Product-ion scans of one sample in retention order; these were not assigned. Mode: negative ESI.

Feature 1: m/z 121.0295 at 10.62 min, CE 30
121.0296 100
56.4640 13
117.2473 13
70.0345 13

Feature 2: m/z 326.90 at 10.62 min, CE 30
146.9386 100
102.9484 37
190.9281 12

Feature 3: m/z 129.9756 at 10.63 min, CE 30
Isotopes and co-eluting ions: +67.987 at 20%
61.9877 100
84.9847 11

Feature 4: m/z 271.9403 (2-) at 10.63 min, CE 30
78.9584 100
111.0201 49
158.9513 29
160.5323 26
84.1088 23
50.1175 23
156.9284 23
286.4926 22
55.6477 22
299.1750 21

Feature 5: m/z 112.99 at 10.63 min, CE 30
68.9951 100
84.9902 5

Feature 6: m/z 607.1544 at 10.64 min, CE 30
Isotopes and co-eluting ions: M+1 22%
112.9854 100
68.9950 21

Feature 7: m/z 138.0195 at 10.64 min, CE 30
138.0194 100
93.0341 14
92.9197 11
111.0090 11
108.0215 9
70.0831 8
67.0728 8
91.0158 8
85.1061 7
63.0052 7

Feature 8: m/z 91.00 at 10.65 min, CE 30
58.5579 100
83.2897 91
58.5366 87

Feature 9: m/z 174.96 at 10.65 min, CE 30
146.9613 100
118.9663 11
174.9560 9

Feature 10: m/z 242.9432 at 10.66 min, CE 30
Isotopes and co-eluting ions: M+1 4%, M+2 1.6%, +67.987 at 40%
174.9560 100
146.9612 80
225.1491 10
181.1602 5

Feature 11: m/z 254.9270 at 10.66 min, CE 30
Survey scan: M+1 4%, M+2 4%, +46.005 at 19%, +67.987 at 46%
186.9408 100
78.9584 37
112.9855 7
211.1342 5
239.3029 4

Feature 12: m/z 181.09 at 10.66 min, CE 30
112.9858 100
181.0865 55
86.9859 13
136.9837 10
68.9952 9
124.0169 5

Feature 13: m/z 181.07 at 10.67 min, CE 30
112.9857 100
86.9859 13
136.9836 9
68.9952 8

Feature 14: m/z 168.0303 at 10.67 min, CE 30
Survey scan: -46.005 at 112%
153.0069 100
168.0302 42
101.0240 36
138.9291 18

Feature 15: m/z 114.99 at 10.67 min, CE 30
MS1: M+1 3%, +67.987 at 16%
68.9949 100
69.9984 53
71.0494 23

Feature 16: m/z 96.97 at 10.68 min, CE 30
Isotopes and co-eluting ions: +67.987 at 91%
78.9585 100
96.9694 19

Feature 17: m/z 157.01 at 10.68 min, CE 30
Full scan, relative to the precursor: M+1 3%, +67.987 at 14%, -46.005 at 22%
89.0240 100

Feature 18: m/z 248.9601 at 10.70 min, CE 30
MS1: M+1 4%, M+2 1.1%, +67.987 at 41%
112.9858 100
154.9738 6

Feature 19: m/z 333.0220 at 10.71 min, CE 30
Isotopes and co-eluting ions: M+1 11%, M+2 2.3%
112.9855 100
228.9434 11
122.1411 10
102.0201 10
248.1506 10
102.0110 9

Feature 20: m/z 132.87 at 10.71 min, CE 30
132.8680 100
115.0038 23
71.0130 9
96.9690 3
60.0082 2
71.9260 2
85.8845 2

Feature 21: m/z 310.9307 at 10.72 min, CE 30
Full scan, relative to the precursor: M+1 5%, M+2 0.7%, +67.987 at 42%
174.9561 100
146.9614 22
264.1576 8
242.1767 7

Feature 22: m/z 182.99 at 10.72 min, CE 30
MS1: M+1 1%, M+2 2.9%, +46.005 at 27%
112.9854 100
68.9951 23

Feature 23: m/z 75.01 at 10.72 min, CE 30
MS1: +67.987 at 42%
75.0081 100
72.9924 7
71.9011 1

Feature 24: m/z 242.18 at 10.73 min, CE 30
174.9561 100
146.9613 75
242.1763 43
225.1490 17
181.1603 7

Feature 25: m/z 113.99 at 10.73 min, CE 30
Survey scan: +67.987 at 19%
68.9951 100
84.9904 6

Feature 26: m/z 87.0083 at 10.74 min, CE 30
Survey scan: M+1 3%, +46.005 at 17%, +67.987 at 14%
87.0084 100
82.2300 5
59.0132 5
70.3979 4
79.6359 4

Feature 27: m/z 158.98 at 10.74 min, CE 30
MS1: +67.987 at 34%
130.9837 100
102.9883 34
131.9848 14

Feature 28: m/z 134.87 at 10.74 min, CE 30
115.0212 100
108.9040 67

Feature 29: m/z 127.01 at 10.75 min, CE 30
82.9890 100
98.9838 7

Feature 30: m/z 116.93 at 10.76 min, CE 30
116.9284 100
73.0289 20
99.9254 17
94.9293 1

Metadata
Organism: Zea mays
Mass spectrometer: Thermo Q Exactive Orbitrap
Material: Maize kernel
Treatment: control temperature (normal day / normal night)
Time: 16 days after pollination
Method: negative mode
This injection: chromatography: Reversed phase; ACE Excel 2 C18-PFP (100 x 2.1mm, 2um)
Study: 2014 Biotron Experiment Metabolites
